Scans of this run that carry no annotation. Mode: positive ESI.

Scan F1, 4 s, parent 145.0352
| m/e | Height |
| --- | --- |
| 84.960 | 161 |
| 97.008 | 86 |
| 99.044 | 40 |
| 102.971 | 26 |
| 121.966 | 103 |
| 122.019 | 1000 |
| 140.952 | 23 |

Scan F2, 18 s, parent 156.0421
| m/e | Height |
| --- | --- |
| 72.938 | 755 |
| 73.938 | 53 |
| 74.938 | 70 |
| 90.948 | 261 |
| 92.949 | 24 |
| 108.959 | 46 |
| 113.964 | 1000 |
| 114.966 | 86 |
| 115.964 | 190 |
| 131.974 | 460 |
| 132.977 | 53 |
| 133.975 | 68 |
| 156.042 | 55 |

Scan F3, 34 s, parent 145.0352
| m/e | Height |
| --- | --- |
| 62.930 | 22 |
| 84.960 | 103 |
| 97.008 | 74 |
| 99.044 | 36 |
| 102.971 | 23 |
| 104.009 | 32 |
| 120.024 | 22 |
| 121.966 | 101 |
| 122.019 | 1000 |

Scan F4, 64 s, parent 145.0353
| m/e | Height |
| --- | --- |
| 62.930 | 28 |
| 84.960 | 146 |
| 97.008 | 106 |
| 99.045 | 26 |
| 102.971 | 36 |
| 104.009 | 21 |
| 120.024 | 22 |
| 121.966 | 74 |
| 122.019 | 1000 |

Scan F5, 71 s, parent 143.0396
| m/e | Height |
| --- | --- |
| 60.959 | 39 |
| 60.987 | 39 |
| 72.938 | 20 |
| 78.998 | 75 |
| 84.960 | 517 |
| 97.008 | 237 |
| 102.014 | 58 |
| 102.971 | 88 |
| 113.964 | 36 |
| 118.968 | 83 |
| 120.024 | 1000 |
| 120.982 | 31 |

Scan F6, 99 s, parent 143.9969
| m/e | Height |
| --- | --- |
| 56.965 | 36 |
| 60.958 | 20 |
| 60.987 | 39 |
| 78.997 | 43 |
| 84.960 | 912 |
| 85.029 | 21 |
| 97.008 | 263 |
| 99.044 | 26 |
| 102.014 | 29 |
| 102.971 | 181 |
| 104.009 | 28 |
| 120.024 | 738 |
| 120.965 | 31 |
| 120.981 | 50 |
| 121.027 | 55 |
| 121.966 | 93 |
| 122.019 | 1000 |
| 134.888 | 22 |

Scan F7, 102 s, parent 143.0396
| m/e | Height |
| --- | --- |
| 60.958 | 36 |
| 60.987 | 27 |
| 78.998 | 62 |
| 84.960 | 447 |
| 97.008 | 265 |
| 102.013 | 73 |
| 102.971 | 67 |
| 113.964 | 29 |
| 118.967 | 57 |
| 120.024 | 1000 |

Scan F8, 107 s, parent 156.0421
| m/e | Height |
| --- | --- |
| 72.938 | 765 |
| 73.938 | 53 |
| 74.097 | 24 |
| 74.938 | 50 |
| 90.948 | 250 |
| 108.958 | 46 |
| 113.964 | 1000 |
| 114.966 | 76 |
| 115.964 | 183 |
| 131.974 | 454 |
| 132.976 | 51 |
| 133.974 | 58 |
| 156.042 | 131 |

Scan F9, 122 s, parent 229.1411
| m/e | Height |
| --- | --- |
| 148.087 | 122 |
| 198.126 | 43 |
| 205.834 | 45 |
| 229.141 | 1000 |

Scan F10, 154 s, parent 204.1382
| m/e | Height |
| --- | --- |
| 72.938 | 94 |
| 90.948 | 27 |
| 113.964 | 1000 |
| 131.974 | 486 |
| 154.990 | 86 |
| 204.138 | 483 |

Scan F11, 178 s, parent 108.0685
| m/e | Height |
| --- | --- |
| 66.035 | 151 |
| 67.042 | 113 |
| 67.055 | 53 |
| 68.050 | 96 |
| 80.050 | 122 |
| 81.058 | 66 |
| 86.007 | 62 |
| 90.997 | 58 |
| 93.045 | 101 |
| 100.989 | 61 |
| 108.069 | 1000 |

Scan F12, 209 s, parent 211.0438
| m/e | Height |
| --- | --- |
| 118.961 | 24 |
| 119.957 | 97 |
| 150.066 | 329 |
| 151.070 | 48 |
| 152.007 | 188 |
| 168.077 | 1000 |
| 169.081 | 181 |
| 195.011 | 28 |

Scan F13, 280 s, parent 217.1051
| m/e | Height |
| --- | --- |
| 67.048 | 67 |
| 176.094 | 88 |
| 198.845 | 66 |
| 217.105 | 1000 |

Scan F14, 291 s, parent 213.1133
| m/e | Height |
| --- | --- |
| 83.022 | 73 |
| 83.894 | 78 |
| 125.943 | 58 |
| 152.007 | 425 |
| 153.010 | 100 |
| 195.014 | 84 |
| 213.114 | 1000 |

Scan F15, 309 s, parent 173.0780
| m/e | Height |
| --- | --- |
| 129.924 | 74 |
| 130.061 | 265 |
| 131.065 | 80 |
| 131.081 | 68 |
| 132.056 | 116 |
| 133.063 | 238 |
| 173.079 | 1000 |

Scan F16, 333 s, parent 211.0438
| m/e | Height |
| --- | --- |
| 51.899 | 29 |
| 52.956 | 29 |
| 83.022 | 75 |
| 107.108 | 38 |
| 119.957 | 58 |
| 150.066 | 102 |
| 151.012 | 107 |
| 152.007 | 1000 |
| 168.077 | 318 |
| 169.080 | 53 |
| 170.030 | 252 |
| 194.017 | 49 |
| 195.012 | 124 |

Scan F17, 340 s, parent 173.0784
| m/e | Height |
| --- | --- |
| 57.969 | 47 |
| 60.894 | 52 |
| 87.978 | 109 |
| 89.071 | 70 |
| 92.037 | 84 |
| 95.009 | 49 |
| 102.051 | 51 |
| 130.026 | 63 |
| 130.061 | 288 |
| 132.055 | 63 |
| 133.063 | 120 |
| 173.079 | 1000 |

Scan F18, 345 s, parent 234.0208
| m/e | Height |
| --- | --- |
| 62.983 | 50 |
| 63.926 | 24 |
| 87.978 | 705 |
| 104.009 | 160 |
| 105.004 | 1000 |
| 146.040 | 23 |
| 148.010 | 137 |
| 192.112 | 30 |
| 194.213 | 24 |

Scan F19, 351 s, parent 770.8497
| m/e | Height |
| --- | --- |
| 90.977 | 463 |
| 158.964 | 594 |
| 226.951 | 1000 |
| 294.939 | 28 |
| 362.926 | 199 |
| 430.914 | 67 |

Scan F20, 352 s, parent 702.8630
| m/e | Height |
| --- | --- |
| 90.977 | 506 |
| 158.964 | 592 |
| 226.951 | 1000 |
| 294.940 | 28 |
| 362.926 | 162 |
| 430.912 | 26 |

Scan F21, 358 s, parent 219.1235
| m/e | Height |
| --- | --- |
| 55.935 | 82 |
| 72.938 | 396 |
| 90.948 | 181 |
| 96.897 | 76 |
| 113.964 | 1000 |
| 128.951 | 406 |
| 131.974 | 535 |
| 133.954 | 94 |
| 135.927 | 318 |
| 137.923 | 497 |
| 146.961 | 209 |
| 153.937 | 613 |
| 154.936 | 153 |
| 155.933 | 957 |
| 155.974 | 75 |
| 173.945 | 81 |
| 178.950 | 94 |
| 219.126 | 122 |

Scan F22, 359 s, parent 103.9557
| m/e | Height |
| --- | --- |
| 58.066 | 221 |
| 60.045 | 66 |
| 60.082 | 27 |
| 61.040 | 713 |
| 61.929 | 199 |
| 62.930 | 1000 |
| 63.011 | 29 |
| 63.928 | 34 |
| 64.019 | 30 |
| 66.987 | 22 |
| 79.939 | 21 |

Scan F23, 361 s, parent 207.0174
| m/e | Height |
| --- | --- |
| 113.964 | 24 |
| 115.964 | 1000 |
| 116.972 | 56 |
| 133.975 | 326 |
| 156.991 | 38 |
| 165.113 | 25 |
| 165.991 | 65 |
| 184.001 | 102 |

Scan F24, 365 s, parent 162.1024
| m/e | Height |
| --- | --- |
| 71.930 | 22 |
| 71.941 | 29 |
| 72.938 | 409 |
| 90.948 | 141 |
| 100.025 | 77 |
| 108.959 | 20 |
| 112.967 | 44 |
| 113.964 | 1000 |
| 115.943 | 21 |
| 118.035 | 25 |
| 121.957 | 23 |
| 131.974 | 436 |
| 133.953 | 23 |
| 154.990 | 28 |

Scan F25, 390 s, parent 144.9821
| m/e | Height |
| --- | --- |
| 62.930 | 137 |
| 78.998 | 24 |
| 84.960 | 74 |
| 97.008 | 90 |
| 103.956 | 75 |
| 104.009 | 27 |
| 120.965 | 38 |
| 121.966 | 670 |
| 122.019 | 1000 |
| 144.982 | 21 |

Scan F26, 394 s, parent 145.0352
| m/e | Height |
| --- | --- |
| 62.930 | 120 |
| 78.998 | 34 |
| 84.960 | 47 |
| 97.008 | 92 |
| 103.956 | 55 |
| 104.009 | 31 |
| 120.965 | 25 |
| 121.966 | 574 |
| 122.019 | 1000 |
| 123.023 | 26 |

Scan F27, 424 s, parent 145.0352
| m/e | Height |
| --- | --- |
| 62.930 | 27 |
| 78.998 | 22 |
| 84.960 | 176 |
| 97.008 | 100 |
| 99.045 | 41 |
| 102.971 | 33 |
| 103.956 | 29 |
| 104.009 | 33 |
| 121.966 | 136 |
| 122.019 | 1000 |
| 123.023 | 29 |
| 140.951 | 39 |

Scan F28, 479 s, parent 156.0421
| m/e | Height |
| --- | --- |
| 72.938 | 766 |
| 73.938 | 46 |
| 74.097 | 21 |
| 74.938 | 49 |
| 90.948 | 271 |
| 92.948 | 25 |
| 108.958 | 45 |
| 113.964 | 1000 |
| 114.966 | 90 |
| 115.964 | 155 |
| 131.974 | 432 |
| 132.976 | 62 |
| 133.975 | 56 |
| 156.042 | 120 |

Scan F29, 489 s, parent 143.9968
| m/e | Height |
| --- | --- |
| 56.966 | 23 |
| 60.959 | 24 |
| 60.988 | 36 |
| 78.998 | 61 |
| 84.960 | 784 |
| 97.008 | 272 |
| 99.045 | 23 |
| 102.013 | 34 |
| 102.970 | 148 |
| 120.024 | 649 |
| 120.981 | 36 |
| 121.028 | 45 |
| 121.966 | 101 |
| 122.019 | 1000 |

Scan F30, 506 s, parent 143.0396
| m/e | Height |
| --- | --- |
| 60.958 | 36 |
| 60.987 | 38 |
| 78.998 | 69 |
| 84.960 | 449 |
| 97.008 | 219 |
| 102.013 | 64 |
| 102.971 | 55 |
| 113.964 | 26 |
| 118.968 | 22 |
| 120.024 | 1000 |
| 120.981 | 33 |

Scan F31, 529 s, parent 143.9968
| m/e | Height |
| --- | --- |
| 60.958 | 27 |
| 60.987 | 38 |
| 78.998 | 72 |
| 84.960 | 701 |
| 97.008 | 274 |
| 102.013 | 23 |
| 102.971 | 119 |
| 120.024 | 591 |
| 120.965 | 24 |
| 120.981 | 51 |
| 121.028 | 28 |
| 121.966 | 92 |
| 122.019 | 1000 |
| 136.065 | 21 |

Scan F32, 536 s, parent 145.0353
| m/e | Height |
| --- | --- |
| 84.960 | 122 |
| 97.008 | 100 |
| 102.970 | 25 |
| 121.966 | 56 |
| 122.019 | 1000 |
| 145.036 | 24 |

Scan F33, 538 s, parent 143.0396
| m/e | Height |
| --- | --- |
| 60.958 | 46 |
| 60.987 | 44 |
| 78.998 | 63 |
| 84.960 | 456 |
| 97.008 | 270 |
| 102.013 | 67 |
| 102.971 | 78 |
| 113.964 | 26 |
| 118.967 | 39 |
| 120.024 | 1000 |
| 120.981 | 31 |

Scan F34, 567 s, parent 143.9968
| m/e | Height |
| --- | --- |
| 56.966 | 31 |
| 78.998 | 63 |
| 84.960 | 761 |
| 97.008 | 267 |
| 102.014 | 42 |
| 102.971 | 134 |
| 120.024 | 627 |
| 120.964 | 21 |
| 120.981 | 45 |
| 121.027 | 28 |
| 121.966 | 71 |
| 122.019 | 1000 |

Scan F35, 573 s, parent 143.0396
| m/e | Height |
| --- | --- |
| 60.958 | 36 |
| 60.987 | 25 |
| 78.998 | 81 |
| 84.960 | 462 |
| 97.008 | 256 |
| 102.013 | 68 |
| 102.971 | 88 |
| 118.968 | 24 |
| 120.024 | 1000 |
| 120.982 | 26 |

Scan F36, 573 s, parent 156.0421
| m/e | Height |
| --- | --- |
| 72.938 | 749 |
| 73.938 | 55 |
| 74.097 | 26 |
| 74.938 | 66 |
| 90.948 | 256 |
| 91.949 | 21 |
| 108.959 | 43 |
| 113.964 | 1000 |
| 114.966 | 65 |
| 115.964 | 185 |
| 130.063 | 20 |
| 131.974 | 476 |
| 132.976 | 30 |
| 133.975 | 59 |
| 156.042 | 160 |

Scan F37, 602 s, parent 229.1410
| m/e | Height |
| --- | --- |
| 59.993 | 50 |
| 124.087 | 66 |
| 148.087 | 90 |
| 229.141 | 1000 |

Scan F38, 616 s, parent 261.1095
| m/e | Height |
| --- | --- |
| 63.888 | 69 |
| 83.033 | 59 |
| 196.885 | 73 |
| 261.109 | 1000 |

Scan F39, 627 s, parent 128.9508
| m/e | Height |
| --- | --- |
| 59.931 | 48 |
| 63.887 | 29 |
| 69.993 | 62 |
| 74.998 | 36 |
| 77.002 | 123 |
| 82.066 | 35 |
| 83.086 | 33 |
| 84.037 | 28 |
| 85.007 | 190 |
| 85.040 | 88 |
| 86.007 | 1000 |
| 87.019 | 293 |
| 87.056 | 95 |
| 95.013 | 126 |
| 111.969 | 278 |
| 118.969 | 41 |
| 126.009 | 31 |

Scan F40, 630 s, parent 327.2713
| m/e | Height |
| --- | --- |
| 69.071 | 78 |
| 77.006 | 262 |
| 95.016 | 1000 |
| 95.086 | 90 |
| 113.055 | 61 |
| 312.174 | 80 |
| 327.271 | 360 |

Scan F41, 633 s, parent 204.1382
| m/e | Height |
| --- | --- |
| 72.938 | 99 |
| 90.948 | 34 |
| 113.964 | 1000 |
| 131.974 | 486 |
| 154.990 | 86 |
| 189.114 | 23 |
| 204.138 | 514 |

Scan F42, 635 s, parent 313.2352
| m/e | Height |
| --- | --- |
| 51.900 | 37 |
| 94.863 | 46 |
| 120.007 | 40 |
| 271.169 | 52 |
| 307.951 | 53 |
| 313.235 | 1000 |

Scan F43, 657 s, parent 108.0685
| m/e | Height |
| --- | --- |
| 66.035 | 94 |
| 67.030 | 31 |
| 67.042 | 112 |
| 68.050 | 93 |
| 80.050 | 58 |
| 81.045 | 32 |
| 81.058 | 73 |
| 86.007 | 42 |
| 93.045 | 69 |
| 108.069 | 1000 |

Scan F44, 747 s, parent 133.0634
| m/e | Height |
| --- | --- |
| 68.956 | 68 |
| 88.005 | 91 |
| 89.002 | 1000 |
| 90.001 | 161 |
| 91.030 | 92 |
| 92.037 | 109 |
| 98.008 | 575 |
| 117.960 | 166 |
| 133.064 | 702 |

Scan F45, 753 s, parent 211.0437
| m/e | Height |
| --- | --- |
| 119.957 | 73 |
| 137.967 | 30 |
| 150.066 | 346 |
| 151.011 | 34 |
| 151.070 | 74 |
| 152.007 | 702 |
| 155.090 | 26 |
| 168.077 | 1000 |
| 169.081 | 162 |
| 174.140 | 24 |
| 194.914 | 24 |
| 195.012 | 110 |

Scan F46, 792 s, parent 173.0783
| m/e | Height |
| --- | --- |
| 87.020 | 105 |
| 87.866 | 67 |
| 87.978 | 65 |
| 90.010 | 72 |
| 91.030 | 71 |
| 92.037 | 212 |
| 92.882 | 63 |
| 130.025 | 73 |
| 130.061 | 281 |
| 133.064 | 430 |
| 152.048 | 63 |
| 173.079 | 1000 |

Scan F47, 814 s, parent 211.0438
| m/e | Height |
| --- | --- |
| 57.049 | 39 |
| 65.011 | 36 |
| 80.034 | 38 |
| 119.957 | 51 |
| 150.066 | 67 |
| 151.012 | 112 |
| 152.007 | 1000 |
| 168.076 | 280 |
| 170.030 | 290 |
| 185.945 | 42 |
| 195.013 | 61 |
| 205.243 | 39 |

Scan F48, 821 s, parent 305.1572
| m/e | Height |
| --- | --- |
| 83.923 | 52 |
| 170.030 | 312 |
| 280.749 | 50 |
| 305.157 | 1000 |

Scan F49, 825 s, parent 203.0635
| m/e | Height |
| --- | --- |
| 83.955 | 25 |
| 111.969 | 52 |
| 121.076 | 80 |
| 129.980 | 43 |
| 155.859 | 25 |
| 159.093 | 26 |
| 160.063 | 31 |
| 160.087 | 38 |
| 160.102 | 30 |
| 161.082 | 47 |
| 161.108 | 57 |
| 162.065 | 44 |
| 162.103 | 66 |
| 163.098 | 26 |
| 186.103 | 53 |
| 198.968 | 27 |
| 198.987 | 27 |
| 203.064 | 1000 |

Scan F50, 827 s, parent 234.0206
| m/e | Height |
| --- | --- |
| 62.982 | 83 |
| 73.029 | 78 |
| 87.978 | 695 |
| 104.009 | 169 |
| 105.004 | 1000 |
| 124.087 | 50 |
| 148.009 | 206 |
| 148.086 | 52 |
| 150.066 | 42 |
| 175.084 | 38 |
| 191.093 | 123 |
| 192.113 | 75 |
| 192.150 | 41 |

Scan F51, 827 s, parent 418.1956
| m/e | Height |
| --- | --- |
| 105.004 | 123 |
| 289.778 | 61 |
| 324.022 | 66 |
| 359.158 | 79 |
| 376.186 | 117 |
| 418.197 | 1000 |

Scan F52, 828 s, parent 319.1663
| m/e | Height |
| --- | --- |
| 51.034 | 14 |
| 55.968 | 16 |
| 64.978 | 24 |
| 73.029 | 18 |
| 81.941 | 17 |
| 87.977 | 37 |
| 90.977 | 53 |
| 148.010 | 20 |
| 319.167 | 1000 |

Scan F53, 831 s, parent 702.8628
| m/e | Height |
| --- | --- |
| 90.977 | 418 |
| 158.964 | 530 |
| 226.951 | 1000 |
| 294.939 | 41 |
| 362.926 | 145 |
| 430.915 | 33 |

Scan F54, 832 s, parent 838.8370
| m/e | Height |
| --- | --- |
| 50.029 | 34 |
| 90.977 | 407 |
| 158.964 | 600 |
| 224.962 | 41 |
| 226.951 | 1000 |
| 336.001 | 44 |
| 362.927 | 197 |
| 430.914 | 114 |

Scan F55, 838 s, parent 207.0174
| m/e | Height |
| --- | --- |
| 115.964 | 1000 |
| 116.972 | 56 |
| 133.975 | 344 |
| 156.991 | 38 |
| 165.113 | 40 |
| 165.991 | 63 |
| 184.001 | 112 |

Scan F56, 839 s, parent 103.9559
| m/e | Height |
| --- | --- |
| 58.066 | 188 |
| 60.045 | 45 |
| 60.082 | 37 |
| 61.040 | 532 |
| 61.929 | 219 |
| 62.930 | 1000 |
| 63.011 | 27 |
| 63.928 | 49 |

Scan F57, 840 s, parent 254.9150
| m/e | Height |
| --- | --- |
| 113.964 | 408 |
| 157.825 | 257 |
| 190.873 | 335 |
| 192.029 | 230 |
| 195.014 | 293 |
| 208.883 | 715 |
| 211.010 | 229 |
| 213.112 | 344 |
| 223.274 | 279 |
| 226.894 | 372 |
| 231.900 | 1000 |
| 237.113 | 484 |
| 249.909 | 266 |

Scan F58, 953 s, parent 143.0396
| m/e | Height |
| --- | --- |
| 60.958 | 40 |
| 60.987 | 23 |
| 78.998 | 67 |
| 84.960 | 441 |
| 97.008 | 230 |
| 102.013 | 70 |
| 102.971 | 85 |
| 118.968 | 38 |
| 120.024 | 1000 |

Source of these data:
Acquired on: Q Exactive
Study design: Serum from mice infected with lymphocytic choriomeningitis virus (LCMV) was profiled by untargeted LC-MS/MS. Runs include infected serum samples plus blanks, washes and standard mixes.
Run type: blank
Method: C18 RP UHPLC, Q Exactive, positive mode
Title: Lab Serum Samples 11122019
Keywords: Mouse, serum
